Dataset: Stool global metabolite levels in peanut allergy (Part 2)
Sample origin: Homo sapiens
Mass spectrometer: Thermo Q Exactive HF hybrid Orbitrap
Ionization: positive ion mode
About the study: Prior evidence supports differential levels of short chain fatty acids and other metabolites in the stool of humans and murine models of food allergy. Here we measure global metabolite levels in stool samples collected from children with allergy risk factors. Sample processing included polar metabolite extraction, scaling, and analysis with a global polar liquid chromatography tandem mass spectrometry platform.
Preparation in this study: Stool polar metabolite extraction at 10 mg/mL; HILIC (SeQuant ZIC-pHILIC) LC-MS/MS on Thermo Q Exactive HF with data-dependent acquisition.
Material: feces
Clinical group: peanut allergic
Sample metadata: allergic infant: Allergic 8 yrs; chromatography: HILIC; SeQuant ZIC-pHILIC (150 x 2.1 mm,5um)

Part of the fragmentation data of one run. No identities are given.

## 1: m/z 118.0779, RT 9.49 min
mz,intensity
55.055,150
70.066,334
71.069,45
72.082,999
118.076,114

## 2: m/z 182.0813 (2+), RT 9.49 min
mz,intensity
91.055,417
95.050,157
119.050,219
123.044,282
136.076,999
147.044,165
165.055,700
182.081,121

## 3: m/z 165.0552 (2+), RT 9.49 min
mz,intensity
91.055,134
95.050,482
105.045,67
119.050,328
123.044,999
147.044,279
165.055,109

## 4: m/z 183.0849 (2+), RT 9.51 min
mz,intensity
91.055,160
92.058,438
96.053,138
120.053,230
124.048,226
136.076,146
137.079,999
148.047,170
166.058,860
183.085,127

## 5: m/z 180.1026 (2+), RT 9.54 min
mz,intensity
55.055,231
59.050,54
80.050,610
83.050,48
101.060,304
180.102,999

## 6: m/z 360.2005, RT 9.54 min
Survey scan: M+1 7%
mz,intensity
70.066,428
116.071,999

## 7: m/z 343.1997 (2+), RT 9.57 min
mz,intensity
55.055,14
70.066,18
71.050,36
86.061,15
87.045,23
98.061,21
111.067,7
146.093,9
179.092,13
343.198,999

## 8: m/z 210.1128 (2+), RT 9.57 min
mz,intensity
55.055,212
59.050,51
83.050,54
87.045,71
92.050,58
101.060,244
110.061,838
124.040,55
210.113,999

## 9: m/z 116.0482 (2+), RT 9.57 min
mz,intensity
70.066,999

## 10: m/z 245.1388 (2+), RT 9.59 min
mz,intensity
67.055,75
79.055,137
93.070,138
119.086,78
121.102,999
163.112,174
181.122,232
191.107,388
209.117,170
227.128,349

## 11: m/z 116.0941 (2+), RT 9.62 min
mz,intensity
70.066,999

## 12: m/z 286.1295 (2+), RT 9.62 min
mz,intensity
55.055,126
101.060,44
109.053,35
122.060,101
138.055,32
168.066,39
222.113,46
238.108,113
268.118,165
286.129,999

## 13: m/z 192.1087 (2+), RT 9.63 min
mz,intensity
98.078,454
99.045,72
101.070,185
127.076,204
130.068,245
145.100,999
148.060,60
156.075,154
174.085,704
192.109,166

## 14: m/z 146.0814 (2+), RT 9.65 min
mz,intensity
55.055,271
59.050,61
82.066,369
83.050,85
84.081,163
100.076,999
101.060,388
128.071,46
128.107,156
146.081,567

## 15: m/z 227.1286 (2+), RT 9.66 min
mz,intensity
67.055,67
79.055,129
91.055,63
93.071,117
121.102,999
163.112,209
181.122,213
191.107,323
209.117,119
227.128,221

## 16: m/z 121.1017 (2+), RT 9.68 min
mz,intensity
67.055,434
74.073,425
74.079,82
76.282,58
79.055,775
79.660,59
91.055,94
93.071,847
103.055,69
121.101,999

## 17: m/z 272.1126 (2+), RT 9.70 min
mz,intensity
87.045,71
108.045,125
122.060,75
126.055,30
168.065,33
182.081,31
208.097,26
224.091,62
254.102,80
272.113,999

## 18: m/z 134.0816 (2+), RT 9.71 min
mz,intensity
70.066,331
88.076,999
116.071,150
134.081,192

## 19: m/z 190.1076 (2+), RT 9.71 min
mz,intensity
58.066,91
60.082,189
84.081,50
85.029,140
85.085,52
87.045,76
127.095,114
130.087,195
172.097,61
190.107,999

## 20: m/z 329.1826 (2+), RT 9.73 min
mz,intensity
55.055,18
56.050,35
74.061,26
83.061,11
84.045,10
86.061,8
87.045,20
100.076,10
179.093,16
329.182,999

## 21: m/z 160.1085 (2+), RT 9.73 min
mz,intensity
55.055,694
59.050,167
60.082,782
83.050,175
86.061,94
87.045,181
96.081,98
101.060,859
104.071,134
160.109,999

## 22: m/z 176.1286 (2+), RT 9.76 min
mz,intensity
55.055,160
58.066,84
76.076,59
101.060,129
112.076,48
112.113,90
130.086,53
140.107,234
158.118,126
176.128,999

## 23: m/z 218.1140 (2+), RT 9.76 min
mz,intensity
55.055,32
69.034,25
86.061,46
87.045,155
90.056,91
104.071,67
126.092,24
154.086,26
172.097,21
218.114,999

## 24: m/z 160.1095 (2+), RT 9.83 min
mz,intensity
55.055,839
58.066,64
59.050,206
60.082,942
83.050,250
101.060,999

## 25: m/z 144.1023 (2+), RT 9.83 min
mz,intensity
67.055,16
79.055,169
81.071,347
98.061,47
109.065,185
126.092,39
127.076,344
144.102,999
153.713,17

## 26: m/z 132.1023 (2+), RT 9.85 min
mz,intensity
69.071,77
86.097,999
132.102,65

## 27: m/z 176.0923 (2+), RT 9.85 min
mz,intensity
55.055,511
58.066,290
76.076,264
87.045,192
101.060,520
112.076,291
112.113,280
140.107,999
158.118,506
176.093,342

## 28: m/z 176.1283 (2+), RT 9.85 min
mz,intensity
55.055,130
58.066,66
76.076,70
87.045,49
101.060,127
112.076,78
112.113,78
140.107,241
158.118,121
176.128,999

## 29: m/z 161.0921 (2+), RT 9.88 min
mz,intensity
55.055,752
56.050,308
56.058,754
59.050,241
60.082,945
61.085,570
84.053,262
101.060,639
102.064,999
144.066,268

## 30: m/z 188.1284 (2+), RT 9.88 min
mz,intensity
55.055,85
59.050,24
70.066,87
83.050,17
88.077,26
101.060,38
126.091,23
142.086,61
170.118,45
188.128,999

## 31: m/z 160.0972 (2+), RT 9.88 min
mz,intensity
55.055,999
58.066,63
59.050,255
60.082,952
83.050,275
101.060,962

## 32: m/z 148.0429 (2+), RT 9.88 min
mz,intensity
74.007,821
84.082,116
85.066,42
88.022,86
89.049,57
102.001,151
102.092,113
120.012,555
130.087,106
148.043,999

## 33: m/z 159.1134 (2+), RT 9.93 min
mz,intensity
58.066,999
84.045,117
102.055,642
103.055,48
131.049,71
159.113,122

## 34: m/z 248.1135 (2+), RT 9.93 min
mz,intensity
84.081,103
86.061,115
98.061,101
142.086,496
170.081,230
188.092,999
194.082,233
206.102,370
230.103,130
248.114,308

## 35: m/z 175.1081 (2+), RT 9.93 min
mz,intensity
70.066,995
86.061,49
98.061,147
112.076,999
116.071,209
129.103,102
139.087,85
157.097,180
158.081,342
175.108,362

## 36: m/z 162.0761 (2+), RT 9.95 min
mz,intensity
55.055,233
56.050,279
60.082,539
98.061,999
102.056,457
103.039,269
103.064,194
116.071,898
144.066,405
162.077,727

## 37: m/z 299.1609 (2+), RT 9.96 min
mz,intensity
55.055,113
59.050,30
81.045,96
83.050,21
101.060,34
181.097,57
199.108,34
299.161,999

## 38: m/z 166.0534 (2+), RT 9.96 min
mz,intensity
56.050,324
74.024,999
75.027,260
102.056,188
149.027,195
166.053,302

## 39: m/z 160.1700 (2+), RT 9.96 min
mz,intensity
55.055,820
58.066,46
59.050,238
60.082,908
83.050,222
101.060,999

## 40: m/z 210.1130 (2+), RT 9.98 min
mz,intensity
55.055,162
59.050,49
83.050,43
92.050,48
101.060,217
110.060,634
179.037,71
210.113,999

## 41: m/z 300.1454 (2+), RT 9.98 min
mz,intensity
55.055,89
59.050,25
83.050,11
101.060,33
108.045,20
109.053,48
110.061,14
122.060,30
200.092,77
300.143,999

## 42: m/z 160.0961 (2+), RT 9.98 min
mz,intensity
55.055,778
59.050,192
60.082,892
83.050,206
101.060,999

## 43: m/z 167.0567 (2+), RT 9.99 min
mz,intensity
56.050,215
57.054,255
74.024,999
75.028,649
76.030,154
102.056,62
103.059,190
139.076,66
150.030,275
167.057,402

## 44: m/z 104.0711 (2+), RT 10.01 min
mz,intensity
58.066,999

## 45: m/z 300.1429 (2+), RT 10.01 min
mz,intensity
55.055,90
59.050,21
83.050,14
101.060,25
108.045,26
109.053,42
110.060,18
122.060,29
200.092,79
300.143,999

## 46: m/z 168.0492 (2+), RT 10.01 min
mz,intensity
56.050,376
74.024,999
75.027,59
76.029,93
77.023,269
102.056,145
151.022,174
168.049,246

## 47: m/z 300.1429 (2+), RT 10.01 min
mz,intensity
55.055,89
59.050,21
83.050,13
101.060,30
108.045,20
109.053,37
110.060,16
122.060,27
200.092,77
300.143,999

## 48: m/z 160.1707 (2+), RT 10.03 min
mz,intensity
55.055,823
59.050,219
60.082,899
83.050,185
101.060,999

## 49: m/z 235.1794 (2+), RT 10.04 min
mz,intensity
58.066,54
86.097,999
235.181,464

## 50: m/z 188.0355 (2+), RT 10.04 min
mz,intensity
55.055,134
70.066,122
88.076,24
96.006,114
101.060,46
124.037,507
142.087,148
170.118,61
188.035,999

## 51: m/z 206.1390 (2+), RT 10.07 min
mz,intensity
57.071,26
58.066,50
67.055,66
72.082,11
85.066,87
142.123,117
160.134,54
188.092,33
188.128,158
206.139,999

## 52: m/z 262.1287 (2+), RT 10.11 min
mz,intensity
55.055,115
101.060,72
144.066,48
186.113,73
226.108,58
244.118,999
262.128,422

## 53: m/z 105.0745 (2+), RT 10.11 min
mz,intensity
58.066,369
59.069,999

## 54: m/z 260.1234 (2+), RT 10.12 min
mz,intensity
55.055,16
69.034,19
84.081,64
86.061,67
87.045,65
129.103,18
146.093,46
200.103,36
242.115,23
260.125,999

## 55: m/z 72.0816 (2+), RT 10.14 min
mz,intensity
55.055,154
57.058,40
66.900,8
69.699,10
69.780,8
72.082,999
79.050,10
82.563,9
86.345,10
86.351,13

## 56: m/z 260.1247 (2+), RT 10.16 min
mz,intensity
60.057,13
69.034,19
84.081,39
86.061,71
87.045,76
111.056,12
146.092,58
200.103,40
242.112,20
260.124,999

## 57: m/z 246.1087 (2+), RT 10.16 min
mz,intensity
55.055,60
90.056,66
101.060,34
132.077,95
182.117,27
186.087,63
210.112,28
228.097,42
228.123,30
246.108,999

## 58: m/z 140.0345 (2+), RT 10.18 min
mz,intensity
94.029,49
112.040,742
140.034,999

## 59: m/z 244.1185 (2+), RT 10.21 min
mz,intensity
55.055,103
59.050,25
83.037,43
98.060,30
101.060,115
144.066,98
198.112,35
226.071,24
226.107,101
244.118,999

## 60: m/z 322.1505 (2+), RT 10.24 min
mz,intensity
55.055,114
101.060,64
276.144,38
286.129,122
304.139,940
322.150,999

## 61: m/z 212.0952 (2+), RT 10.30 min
mz,intensity
58.066,64
59.050,10
72.082,47
88.076,12
90.092,25
123.011,31
168.069,9
184.097,8
194.081,8
212.095,999

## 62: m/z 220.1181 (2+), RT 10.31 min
mz,intensity
55.055,118
74.061,53
98.097,46
101.060,105
120.066,93
138.091,88
156.102,107
174.113,236
184.097,55
220.118,999

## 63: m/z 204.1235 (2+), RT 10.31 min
mz,intensity
84.045,592
84.081,126
85.085,125
102.056,200
114.067,77
130.050,999
130.106,108
148.061,402
158.081,126
204.123,749

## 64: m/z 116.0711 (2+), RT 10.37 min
mz,intensity
70.066,999
116.071,190

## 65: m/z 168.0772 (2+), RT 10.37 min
mz,intensity
74.025,45
95.061,999
124.087,76
168.077,935

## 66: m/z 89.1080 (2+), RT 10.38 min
mz,intensity
72.082,999

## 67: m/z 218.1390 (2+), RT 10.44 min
mz,intensity
55.055,122
59.050,33
83.050,27
84.082,37
100.076,56
101.060,107
118.087,44
138.091,25
182.118,76
218.139,999

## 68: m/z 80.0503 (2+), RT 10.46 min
mz,intensity
53.039,16
80.050,999

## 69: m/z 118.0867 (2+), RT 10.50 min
mz,intensity
55.055,149
72.082,999

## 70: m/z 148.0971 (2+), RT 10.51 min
mz,intensity
62.061,189
69.034,86
84.081,114
85.065,80
86.362,36
87.045,676
102.092,117
112.076,529
130.087,194
148.097,999

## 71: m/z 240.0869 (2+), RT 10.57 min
mz,intensity
55.055,131
83.050,40
101.060,204
112.040,300
140.034,999
240.086,198

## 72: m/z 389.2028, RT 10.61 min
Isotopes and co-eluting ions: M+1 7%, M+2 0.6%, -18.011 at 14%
mz,intensity
55.055,16
69.034,15
82.066,7
84.082,11
86.061,11
87.045,19
111.067,14
179.093,14
197.104,8
389.203,999

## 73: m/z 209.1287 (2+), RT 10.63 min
mz,intensity
55.055,133
59.050,24
65.039,18
83.050,40
92.050,39
101.060,136
109.076,407
110.060,180
209.129,999

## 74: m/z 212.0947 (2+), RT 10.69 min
mz,intensity
55.055,20
58.066,46
59.050,17
72.082,33
88.076,11
90.092,29
101.060,31
112.040,65
123.011,27
212.095,999

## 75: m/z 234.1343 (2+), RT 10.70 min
mz,intensity
55.055,141
100.076,68
101.060,71
144.993,208
172.097,82
188.092,70
190.108,286
216.086,89
216.123,887
234.134,999

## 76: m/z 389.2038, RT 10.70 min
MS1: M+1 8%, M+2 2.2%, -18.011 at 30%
mz,intensity
55.055,13
69.034,19
70.066,9
84.081,12
86.061,15
87.045,20
111.067,14
112.075,9
179.093,14
389.203,999

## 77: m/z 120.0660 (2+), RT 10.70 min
mz,intensity
56.050,493
74.061,999
102.055,225
120.066,107

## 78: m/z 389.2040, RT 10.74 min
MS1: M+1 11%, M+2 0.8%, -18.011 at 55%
mz,intensity
55.055,14
56.050,8
69.034,12
70.066,9
84.082,11
86.061,14
87.045,19
111.067,14
179.093,11
389.203,999

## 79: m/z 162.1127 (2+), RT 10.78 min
mz,intensity
55.055,171
62.061,119
83.050,43
87.045,56
98.061,109
98.097,52
101.060,251
126.092,232
144.102,96
162.113,999

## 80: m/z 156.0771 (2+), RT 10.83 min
mz,intensity
83.061,162
93.045,90
95.061,68
110.072,999
156.077,342

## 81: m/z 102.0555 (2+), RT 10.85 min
mz,intensity
56.050,999
84.045,93
102.055,195

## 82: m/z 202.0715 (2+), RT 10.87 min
mz,intensity
68.050,215
84.045,250
86.097,113
94.066,108
114.055,226
120.081,209
142.050,521
184.061,999
184.097,286
202.070,59

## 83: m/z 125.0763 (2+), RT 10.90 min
mz,intensity
60.057,578
78.068,999
107.066,261
125.076,102

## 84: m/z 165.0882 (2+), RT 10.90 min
mz,intensity
88.061,46
89.068,172
100.056,94
102.072,67
118.080,999
165.088,462

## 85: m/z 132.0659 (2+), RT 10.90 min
mz,intensity
68.050,385
69.071,53
86.061,999
86.097,466
90.056,50
114.092,75
132.066,551

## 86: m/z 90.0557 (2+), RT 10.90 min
mz,intensity
72.082,999
72.384,106
73.085,713
75.497,106
75.538,120
78.815,136
78.858,129
86.115,107
90.056,441
96.221,99

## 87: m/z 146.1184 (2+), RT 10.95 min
mz,intensity
55.055,558
72.082,483
81.034,608
82.066,999
86.061,512
87.045,289
100.076,444
128.071,960
129.055,444
146.117,878

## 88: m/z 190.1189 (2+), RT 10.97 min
mz,intensity
70.066,500
84.081,644
113.071,197
127.087,154
129.103,172
130.086,240
147.113,98
172.060,81
173.092,999
190.122,225

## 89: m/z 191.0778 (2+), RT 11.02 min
mz,intensity
59.061,71
85.040,498
88.040,45
102.067,77
105.066,57
131.045,999
174.051,137

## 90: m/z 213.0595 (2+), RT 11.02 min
mz,intensity
127.048,177
152.044,90
153.027,78
170.054,999
196.033,212
213.061,584

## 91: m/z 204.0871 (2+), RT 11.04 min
mz,intensity
55.019,113
86.061,580
87.045,89
98.061,388
140.071,475
144.066,999
158.081,142
162.077,101
168.066,518
186.076,418

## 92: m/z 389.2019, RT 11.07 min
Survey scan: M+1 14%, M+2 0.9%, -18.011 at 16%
mz,intensity
55.055,17
69.034,15
70.066,13
84.081,8
86.061,16
87.045,18
111.067,11
146.092,10
179.093,13
389.203,999

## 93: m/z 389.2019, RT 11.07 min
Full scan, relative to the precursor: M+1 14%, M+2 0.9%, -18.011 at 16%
mz,intensity
55.055,13
69.034,16
70.066,11
86.061,14
87.045,20
98.061,7
111.067,12
146.092,9
179.093,13
389.203,999

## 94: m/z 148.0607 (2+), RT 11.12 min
mz,intensity
70.029,56
70.066,44
88.040,999
148.061,135

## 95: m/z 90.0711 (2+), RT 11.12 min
mz,intensity
58.934,882
78.610,837
78.629,859
85.915,855
85.945,760
85.956,851
85.967,827
86.002,820
96.224,999
99.030,846

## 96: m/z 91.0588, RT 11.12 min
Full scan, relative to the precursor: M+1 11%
mz,intensity
54.126,47
70.695,45
78.132,45
78.181,53
78.290,41
85.431,45
85.504,43
86.363,45
89.497,48
91.059,999

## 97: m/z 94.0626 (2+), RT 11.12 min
mz,intensity
69.464,300
69.495,292
75.531,334
75.562,282
78.853,433
82.384,317
86.239,335
90.237,284
94.063,999
107.879,369

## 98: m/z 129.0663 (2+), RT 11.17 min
mz,intensity
56.050,48
83.061,999
129.066,404

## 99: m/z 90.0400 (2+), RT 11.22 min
mz,intensity
75.153,736
78.386,626
78.481,999
85.724,632
85.749,625
85.779,697
85.811,655
86.364,732
96.226,636
107.878,813

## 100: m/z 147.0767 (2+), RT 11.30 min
mz,intensity
84.045,999
88.040,89
101.072,63
123.965,108
130.050,916
147.077,135

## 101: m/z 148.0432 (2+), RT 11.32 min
mz,intensity
70.030,88
74.007,64
88.040,999
148.043,60

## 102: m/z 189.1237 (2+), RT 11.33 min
mz,intensity
84.081,999
88.040,68
126.092,82
129.102,589
130.086,169
147.113,144
153.102,58
171.113,51
172.097,97
189.124,556

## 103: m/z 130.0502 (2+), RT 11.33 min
mz,intensity
56.050,50
84.045,999
84.081,56
130.050,253

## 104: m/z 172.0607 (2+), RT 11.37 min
mz,intensity
56.050,46
84.045,688
102.055,182
126.055,44
130.050,999

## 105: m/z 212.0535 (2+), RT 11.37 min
mz,intensity
58.066,742
59.050,142
72.082,632
88.076,262
90.092,457
112.040,217
123.011,467
140.034,280
168.069,163
212.055,999

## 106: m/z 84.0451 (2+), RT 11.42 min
mz,intensity
56.050,428
71.982,22
75.065,24
78.273,18
78.379,19
78.395,21
78.429,21
84.045,999
85.622,21
89.717,19

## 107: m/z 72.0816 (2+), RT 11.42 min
mz,intensity
55.055,39
57.058,5
72.082,999
75.055,6
78.276,7
78.285,5
81.800,5
85.552,5
85.582,6
89.671,5

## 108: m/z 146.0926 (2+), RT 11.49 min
mz,intensity
60.056,89
69.034,43
86.061,298
87.045,357
104.071,105
111.056,37
128.071,18
128.082,89
129.066,21
146.093,999

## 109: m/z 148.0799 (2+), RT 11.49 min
mz,intensity
56.050,88
70.030,48
74.007,47
84.045,999
85.048,121
88.040,760
102.055,282
130.050,329
130.087,64
131.054,140

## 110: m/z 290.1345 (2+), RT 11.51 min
mz,intensity
60.056,13
69.034,20
86.061,60
87.045,73
111.055,13
146.092,61
200.103,30
212.103,12
272.124,25
290.135,999

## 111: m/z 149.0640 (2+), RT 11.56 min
mz,intensity
56.050,41
57.054,71
73.066,43
84.045,368
85.048,999
102.055,111
103.059,301
131.054,417
132.055,67
149.064,199

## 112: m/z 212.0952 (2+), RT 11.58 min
mz,intensity
58.066,54
59.050,7
72.082,40
88.076,18
90.092,29
123.011,32
167.079,6
168.069,10
212.095,999

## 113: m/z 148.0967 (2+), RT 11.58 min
mz,intensity
56.050,79
84.045,999
102.055,310
130.050,323

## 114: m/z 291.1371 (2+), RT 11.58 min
mz,intensity
69.034,16
86.061,44
87.045,51
87.064,20
88.048,22
146.093,24
147.097,18
201.106,18
273.134,18
291.138,999

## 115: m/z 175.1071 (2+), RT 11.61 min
mz,intensity
56.050,263
68.050,111
83.061,364
84.045,907
102.055,84
111.056,264
129.066,448
130.050,433
139.051,52
157.061,999

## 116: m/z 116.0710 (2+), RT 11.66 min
mz,intensity
70.066,999
72.045,203
98.061,49
116.071,387

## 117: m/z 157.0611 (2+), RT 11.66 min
mz,intensity
56.050,46
68.050,115
70.066,35
83.061,43
84.045,583
111.056,97
115.087,84
129.066,24
130.050,352
157.061,999

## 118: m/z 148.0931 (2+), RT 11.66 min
mz,intensity
56.050,62
84.045,999
102.056,332
130.050,346
